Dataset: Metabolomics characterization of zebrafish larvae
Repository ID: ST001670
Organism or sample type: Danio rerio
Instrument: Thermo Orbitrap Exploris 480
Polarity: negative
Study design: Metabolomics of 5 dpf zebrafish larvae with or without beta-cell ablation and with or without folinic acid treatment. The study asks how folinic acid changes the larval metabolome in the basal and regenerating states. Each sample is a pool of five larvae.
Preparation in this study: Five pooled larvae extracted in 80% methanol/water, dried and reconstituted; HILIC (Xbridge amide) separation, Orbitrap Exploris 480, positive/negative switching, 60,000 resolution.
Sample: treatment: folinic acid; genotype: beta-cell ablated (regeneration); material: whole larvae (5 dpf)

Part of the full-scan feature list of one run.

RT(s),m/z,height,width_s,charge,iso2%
120,306.175,9.2e6,6,1,5
120,244.029,8.9e6,5,1,5
120,304.159,3.3e6,6,1,5
120,330.138,3.0e6,6,1,5
121,112.986,3.1e6,6,1,-
121,126.905,2.6e6,4,-,-
121,355.158,1.2e6,6,1,-
121,380.714,7.6e5,5,-,-
122,292.159,6.4e6,7,1,4
122,285.117,3.3e6,6,1,5
122,226.830,2.0e6,8,-,-
122,290.143,1.9e6,8,1,6
122,213.023,8.6e5,6,-,-
122,316.739,7.2e5,11,-,-
122,213.012,8.5e5,8,2,-
123,207.012,1.4e6,6,1,4
124,93.009,1.4e6,4,-,-
124,400.180,1.4e7,5,1,3
124,276.127,5.1e6,6,1,4
124,447.134,1.4e6,5,1,-
124,378.232,9.1e5,6,1,-
124,85.004,8.5e5,9,-,-
124,357.174,7.7e5,8,-,-
125,250.014,3.7e7,5,1,4
125,215.013,1.1e7,6,1,5
125,278.143,7.6e6,7,1,5
125,274.112,6.7e6,6,1,5
125,515.305,3.7e6,9,1,5
125,246.985,3.0e6,5,1,10
125,341.143,2.3e6,5,1,5
125,357.101,1.4e6,5,1,-
125,343.158,8.2e5,7,-,-
127,239.129,1.4e6,6,1,-
127,344.153,8.9e5,7,1,-
127,364.216,7.2e5,8,1,-
128,327.233,2.5e7,7,1,3
128,199.007,4.4e6,6,1,5
128,264.127,3.5e6,8,1,6
128,262.112,2.2e6,7,1,5
128,93.009,1.8e6,6,-,-
129,301.217,3.7e6,6,1,2
129,254.982,1.4e6,6,1,-
129,529.284,7.4e5,8,1,-
129,250.112,4.7e6,5,1,5
129,277.181,2.6e6,5,1,-
129,320.154,1.2e6,5,1,5
129,350.201,9.4e5,8,1,-
129,171.012,8.6e5,4,-,-
129,348.185,7.4e5,12,1,-
130,327.127,7.2e6,4,1,4
130,279.233,2.9e6,9,-,-
130,297.244,2.7e6,6,1,-
130,309.171,2.4e6,9,1,-
130,329.249,1.0e6,9,1,-
131,172.007,2.7e7,6,1,5
131,227.202,2.0e6,8,1,-
131,318.138,1.7e6,6,1,-
131,249.150,1.6e6,6,1,-
131,384.149,8.0e5,6,1,-
133,293.176,2.3e7,5,1,2
133,248.096,4.3e6,8,1,5
133,605.406,3.6e6,7,1,7
133,269.212,3.3e6,6,1,-
133,236.105,2.4e6,5,1,-
133,134.895,1.3e6,17,-,-
133,253.123,7.8e5,5,1,-
133,301.121,7.6e5,8,1,-
133,299.259,7.3e5,6,1,-
133,329.047,3.8e6,5,1,7
133,221.155,1.5e6,5,1,-
133,372.053,1.1e6,5,1,-
133,334.169,9.6e5,5,1,-
133,189.052,8.8e5,5,-,-
133,336.185,8.8e5,10,-,-
133,325.202,7.5e5,7,1,-
133,577.374,7.0e5,4,1,-
134,311.223,1.2e6,5,1,-
134,555.272,1.0e6,5,1,-
134,375.052,9.3e5,5,1,-
135,255.233,1.8e7,10,1,1
135,374.245,2.4e6,6,1,-
135,267.091,1.7e6,4,1,-
135,171.139,1.4e6,5,1,-
135,241.181,1.3e6,5,1,-
135,294.138,1.3e6,5,-,-
135,298.239,1.1e6,11,1,-
135,420.250,8.6e5,7,1,11
135,282.252,8.5e5,14,1,-
135,291.160,7.2e5,6,-,-
135,313.079,2.9e6,7,1,12
135,417.250,1.6e6,8,1,4
135,356.171,7.3e5,6,-,-
136,343.170,1.5e6,7,1,-
136,534.299,1.1e6,6,1,-
136,247.044,1.0e6,5,-,-
136,216.562,7.3e5,5,2,-
137,531.299,8.3e7,6,1,5
137,313.112,5.6e6,5,1,4
137,223.028,2.5e6,7,-,-
137,93.009,1.7e6,10,-,-
137,239.060,5.9e6,7,-,-
137,437.241,8.3e5,6,1,-
137,240.058,7.3e5,7,-,-
138,165.041,2.1e6,8,-,-
138,297.047,1.0e6,7,1,14
138,283.192,9.0e5,9,-,-
138,239.092,7.5e5,6,1,-
138,183.103,7.3e5,5,-,-
139,161.914,1.1e6,6,-,-
139,197.118,9.7e5,7,1,-
139,283.109,8.8e5,5,1,-
140,117.046,8.0e6,5,1,-
140,281.249,4.0e6,17,-,-
140,253.145,1.5e6,5,1,-
140,254.049,1.4e6,4,1,-
140,209.155,7.5e5,5,1,-
141,878.497,6.4e6,7,1,-
141,491.207,1.1e6,7,1,7
141,389.218,9.3e5,9,1,-
141,757.614,8.2e5,11,-,-
141,129.056,6.3e6,7,1,-
141,206.082,1.7e6,5,1,-
141,222.081,1.6e6,5,1,4
141,213.150,1.2e6,7,1,-
142,381.192,3.4e6,6,1,3
142,143.108,1.8e6,5,1,-
144,219.031,2.0e6,5,-,-
144,93.009,1.5e6,8,1,-
144,233.046,1.3e6,5,1,-
144,880.509,2.1e6,8,-,-
144,180.067,8.0e5,5,1,-
145,299.096,2.9e6,5,1,4
145,242.049,2.2e6,5,1,5
145,209.554,8.2e5,5,2,-
147,228.034,1.2e7,5,1,5
148,266.107,1.5e6,4,1,5
148,311.071,7.6e5,4,1,-
149,93.009,1.2e6,3,-,-
149,214.029,7.7e5,5,1,-
150,151.033,1.0e8,6,1,5
150,118.049,2.3e6,6,1,-
150,194.039,2.0e6,5,1,7
150,183.066,1.3e6,5,1,-
150,832.513,1.2e6,7,1,-
150,290.107,9.1e5,9,-,-
150,117.046,3.3e7,6,1,-
150,806.497,3.7e6,7,1,13
150,197.039,2.4e6,6,1,4
150,187.010,8.2e5,7,-,-
152,93.009,1.5e6,3,-,-
152,115.040,7.5e5,2,-,-
152,257.006,1.3e6,5,1,7
153,300.996,7.8e6,5,1,8
153,881.518,5.9e6,8,1,-
153,855.502,2.6e6,7,1,-
153,361.187,2.0e6,5,1,-
153,171.103,1.1e6,6,1,-
154,208.065,8.3e6,5,1,5
154,115.040,2.6e6,5,1,-
154,93.009,1.9e6,10,1,-
155,285.080,4.2e6,5,1,5
155,206.049,1.1e6,5,1,-
155,309.171,7.1e5,5,1,-
156,398.076,7.3e5,5,1,-
157,264.091,1.6e6,8,1,6
157,857.516,1.1e6,6,1,-
157,202.546,7.1e5,5,2,-
158,179.035,2.2e6,5,1,-
158,547.295,1.3e6,5,1,5
158,239.060,1.2e6,6,-,-
158,379.015,9.0e5,4,1,-
158,288.929,7.2e5,5,1,-
158,883.533,7.8e6,10,1,-
159,347.171,1.5e6,6,1,4
160,85.004,1.2e6,18,-,-
160,213.063,4.9e6,5,1,-
160,189.004,1.4e6,9,1,-
161,216.063,2.6e6,6,1,-
161,230.078,1.7e6,6,1,-
161,222.765,1.5e6,6,-,-
161,167.852,1.4e6,9,-,-
161,268.930,6.9e5,5,-,-
162,271.065,6.6e6,3,1,4
162,196.000,3.7e6,4,-,-
162,80.917,3.6e6,5,-,-
162,242.176,3.4e6,4,1,-
162,78.919,3.2e6,5,-,-
162,169.850,1.9e6,9,-,-
162,224.763,1.3e6,6,-,-
162,178.844,1.3e6,6,-,-
162,180.842,1.2e6,6,-,-
162,121.029,9.3e5,2,-,-
163,246.992,3.4e6,4,1,4
163,243.160,9.3e5,4,1,-
163,329.190,1.8e6,9,1,5
164,181.000,1.5e6,24,-,-
164,167.035,8.2e5,4,1,-
165,121.030,7.6e6,3,1,-
165,194.049,1.1e6,5,1,-
165,195.539,1.1e6,4,2,-
166,93.009,1.7e6,7,-,-
167,231.124,1.3e6,3,1,-
167,326.270,8.3e5,19,1,-
167,261.007,8.3e5,4,1,-
167,228.161,7.1e5,3,1,-
167,283.264,1.2e7,18,1,2
167,101.024,1.9e6,4,1,-
167,244.029,1.6e6,4,1,-
167,142.981,1.0e6,5,-,-
168,834.529,5.5e6,15,1,19
168,258.044,5.3e6,4,1,5
168,333.156,1.3e6,4,1,-
168,193.051,7.0e5,4,1,-
169,285.055,2.0e7,4,1,4
169,243.045,1.8e6,4,1,4
169,229.058,1.7e6,4,1,-
169,232.058,1.3e6,5,1,-
169,186.052,8.3e5,5,-,-
169,204.067,7.5e5,5,1,-
169,397.187,4.6e6,4,1,4
169,258.102,4.4e6,4,2,-
169,238.092,1.1e6,6,-,-
169,188.531,1.1e6,4,2,-
169,517.211,1.0e6,4,1,-
169,315.175,8.6e5,7,1,-
170,460.155,3.4e6,3,1,-
170,93.009,1.3e6,6,-,-
171,131.071,3.7e6,5,1,-
171,288.055,1.5e6,4,1,-
171,251.094,3.7e6,4,2,-
171,305.161,3.7e6,4,1,-
171,503.196,9.9e5,4,1,-
171,141.019,8.2e5,5,-,-
172,530.789,1.4e6,4,-,-
172,278.061,1.3e6,4,1,-
172,530.287,1.1e6,4,-,-
172,359.092,7.2e5,3,1,-
173,185.009,5.2e6,63,1,-
173,552.273,1.7e6,3,1,-
173,178.066,1.3e6,4,1,-
173,609.331,9.9e6,3,1,9
173,358.017,8.9e6,4,1,8
173,617.273,5.5e6,3,1,-
173,524.278,4.6e6,3,1,5
173,612.330,4.0e6,3,1,8
173,626.346,2.6e6,3,1,10
173,244.086,2.5e6,4,2,-
173,885.549,2.1e6,20,1,19
173,619.288,1.9e6,3,1,11
173,237.079,1.7e6,3,2,-
173,343.072,1.6e6,3,1,-
173,524.300,1.5e6,3,1,-
173,583.315,1.5e6,3,1,-
173,568.268,1.1e6,4,1,11
173,561.331,1.1e6,3,1,-
173,537.331,1.1e6,3,1,-
173,188.083,1.1e6,3,1,-
173,643.289,9.4e5,3,1,18
173,301.159,8.8e5,4,1,-
173,599.320,8.0e5,3,-,-
174,331.072,3.2e6,4,1,4
174,218.068,1.7e6,6,1,10
174,496.268,1.6e6,3,1,51
174,287.143,8.5e5,5,1,-
175,369.130,2.1e6,6,1,-
175,93.009,1.3e6,25,-,-
176,372.130,9.3e5,6,1,-
177,178.051,1.7e7,13,1,-
179,85.004,1.3e6,6,-,-
184,293.078,1.6e6,20,-,-
185,87.009,7.6e5,25,-,-
186,90.019,8.6e5,16,-,-
190,85.004,8.8e5,12,-,-
193,117.056,9.0e5,20,-,-
193,116.929,8.7e5,7,-,-
196,85.004,1.0e6,8,1,-
196,90.019,7.3e5,11,-,-
196,299.008,7.1e5,18,1,-
197,94.981,1.3e6,17,-,-
199,136.040,1.0e6,16,-,-
200,116.929,8.3e5,8,-,-
201,85.004,9.9e5,7,-,-
203,93.009,1.2e6,11,-,-
205,117.056,9.8e5,8,-,-
208,117.056,9.2e5,12,-,-
209,217.035,1.7e6,45,1,2
211,134.895,3.0e6,5,-,-
212,136.892,1.1e6,36,-,-
214,191.020,8.1e5,35,1,-
216,602.302,1.6e6,12,-,-
218,99.009,7.9e5,8,-,-
218,254.991,9.5e5,33,1,-
219,240.994,1.2e6,30,1,-
220,93.009,1.3e6,11,-,-
220,85.004,9.5e5,20,-,-
222,238.996,4.2e6,30,1,-
222,556.318,3.5e6,9,1,19
222,253.012,3.5e6,32,-,-
222,271.023,1.9e6,32,1,32
222,256.061,1.5e6,23,-,-
222,362.101,1.5e6,16,-,-
222,436.283,1.3e6,8,1,5
222,255.009,1.1e6,33,-,-
222,211.061,1.1e6,59,-,-
222,524.278,8.3e5,18,-,-
222,554.302,8.1e5,14,1,-
222,584.349,8.0e5,8,1,-
225,558.334,3.5e6,9,1,33
228,530.302,9.7e6,13,1,34
228,537.331,9.9e5,19,-,-
231,85.004,1.1e6,11,-,-
231,181.051,5.3e6,51,1,-
233,93.009,1.2e6,3,-,-
234,886.515,9.2e5,11,-,-
235,478.294,9.1e5,8,-,-
235,93.009,1.2e6,3,-,-
237,252.088,1.6e7,8,1,1
237,222.077,1.2e7,17,1,1
237,220.084,9.5e6,26,1,2
237,480.309,8.6e6,5,1,5
237,340.104,7.1e6,9,1,3
237,203.020,2.1e6,30,1,1
237,293.078,2.1e6,6,1,2
237,288.064,1.8e6,7,1,37
237,117.028,1.7e6,20,-,-
237,292.069,1.6e6,22,-,-
237,218.068,1.4e6,23,1,-
237,175.025,1.2e6,28,1,-
237,376.080,1.1e6,12,1,31
237,124.991,9.0e5,4,-,-
237,99.009,7.6e5,16,-,-
237,452.278,2.8e6,7,1,4
250,241.119,1.5e6,29,-,-
252,85.004,8.4e5,12,-,-
259,93.009,1.4e6,31,-,-
259,85.004,8.4e5,9,-,-
263,834.507,1.3e6,28,-,-
265,234.063,2.6e7,21,1,-
265,330.061,9.1e5,18,-,-
265,835.511,8.2e5,26,1,-
265,85.004,1.0e6,28,-,-
269,293.078,1.6e6,19,-,-
269,160.935,1.4e6,20,-,-
269,529.155,1.0e6,16,1,6
269,294.084,4.7e7,28,1,1
269,93.009,1.6e6,5,-,-
269,589.176,1.4e6,17,1,6
273,226.996,6.9e6,35,-,-
275,93.009,1.0e6,3,-,-
278,93.009,1.4e6,4,-,-
279,346.046,7.1e5,10,1,-
280,110.976,1.3e6,13,-,-
280,80.965,1.2e6,13,-,-
285,228.993,2.3e6,35,-,-
285,173.009,7.1e5,36,1,-
288,93.009,2.0e6,33,-,-
289,99.009,7.1e5,9,-,-
293,151.071,3.8e6,16,-,-
294,280.105,9.0e5,27,1,-
296,85.004,9.8e5,3,-,-
298,131.035,1.3e6,12,1,-
302,243.171,9.1e5,20,1,-
303,85.004,7.9e5,2,-,-
310,144.049,9.7e5,18,-,-
313,85.004,9.9e5,3,-,-
315,144.036,4.0e6,20,-,-
316,135.031,1.1e7,20,1,-
317,85.004,1.3e6,10,-,-
319,93.009,1.4e6,5,-,-
322,89.024,4.5e6,3,-,-
323,294.084,1.3e7,24,1,1
326,103.040,7.7e6,24,1,1
326,92.034,1.3e6,5,-,-
328,234.063,1.0e7,27,1,-
328,531.170,1.2e6,18,-,-
330,243.062,1.3e6,22,-,-
330,93.009,1.5e6,11,-,-
332,92.034,2.2e6,5,-,-
332,89.024,1.6e7,14,-,-
334,85.004,1.2e6,18,-,-
336,236.079,5.7e7,25,1,1
336,473.165,2.4e6,18,1,4
336,821.545,1.0e6,32,1,21
336,237.076,8.8e5,22,-,-
336,92.034,2.2e6,17,-,-
338,189.040,7.5e5,16,-,-
339,93.009,1.7e6,16,1,-
341,162.042,5.6e6,28,1,-
344,85.004,1.2e6,19,1,-
350,151.026,6.0e6,18,1,-
350,160.031,3.0e6,19,-,-
350,186.052,2.8e6,18,1,-
350,183.016,2.7e6,15,-,-
353,187.098,3.9e6,12,-,-
353,93.009,1.8e6,7,-,-
360,847.560,1.1e6,49,1,17
361,157.037,6.9e6,18,1,-
361,234.063,1.3e7,3,1,-
361,294.084,9.1e6,3,1,-
363,93.009,1.5e6,24,-,-
